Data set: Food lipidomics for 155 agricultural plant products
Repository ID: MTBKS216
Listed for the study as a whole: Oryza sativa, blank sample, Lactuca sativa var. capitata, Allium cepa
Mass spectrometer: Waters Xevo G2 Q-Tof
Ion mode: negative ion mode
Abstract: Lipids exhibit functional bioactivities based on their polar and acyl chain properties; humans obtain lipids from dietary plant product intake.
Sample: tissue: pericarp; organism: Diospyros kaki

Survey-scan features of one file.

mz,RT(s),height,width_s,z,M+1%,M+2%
159.976,539,3.5e2,3,-,-,-
146.880,539,1.1e2,3,-,-,-
121.042,539,2.3e2,2,-,-,-
148.051,539,1.4e2,2,-,-,-
300.207,540,2.7e2,1,-,-,-
322.717,540,2.5e2,5,-,-,-
324.709,540,1.5e2,3,-,-,-
159.891,540,1.8e2,1,-,-,-
124.051,540,1.7e2,3,-,-,-
144.882,541,3.7e2,5,-,-,-
669.450,541,3.3e2,3,-,-,-
134.038,541,2.1e2,4,-,-,-
101.934,541,1.8e2,1,-,-,-
219.846,542,4.0e2,8,-,-,-
695.466,542,2.8e2,4,-,-,-
197.808,543,5.1e2,3,-,-,-
101.931,543,3.7e2,1,-,-,-
199.805,543,2.3e2,4,-,-,-
195.812,543,4.6e2,3,-,-,-
243.904,543,1.8e2,2,-,-,-
191.858,544,1.4e2,2,-,-,-
162.840,544,3.0e2,1,-,-,-
146.965,544,2.6e2,1,-,-,-
106.040,544,2.2e2,1,-,-,-
324.715,544,1.8e2,2,-,-,-
102.934,544,1.1e2,2,-,-,-
221.845,544,4.0e2,3,-,-,-
120.056,544,1.1e2,2,-,-,-
148.053,544,4.0e2,2,-,-,-
257.823,544,1.6e2,3,-,-,-
142.882,545,3.1e2,2,-,-,-
182.839,545,1.9e2,2,-,-,-
139.006,545,1.4e2,2,-,-,-
195.816,545,5.0e2,3,-,-,-
144.881,545,3.1e2,3,-,-,-
697.482,545,2.3e2,1,-,-,-
133.043,545,1.5e2,2,-,-,-
695.474,545,4.4e2,2,-,-,-
124.051,545,2.8e2,2,-,-,-
205.860,545,1.2e2,2,-,-,-
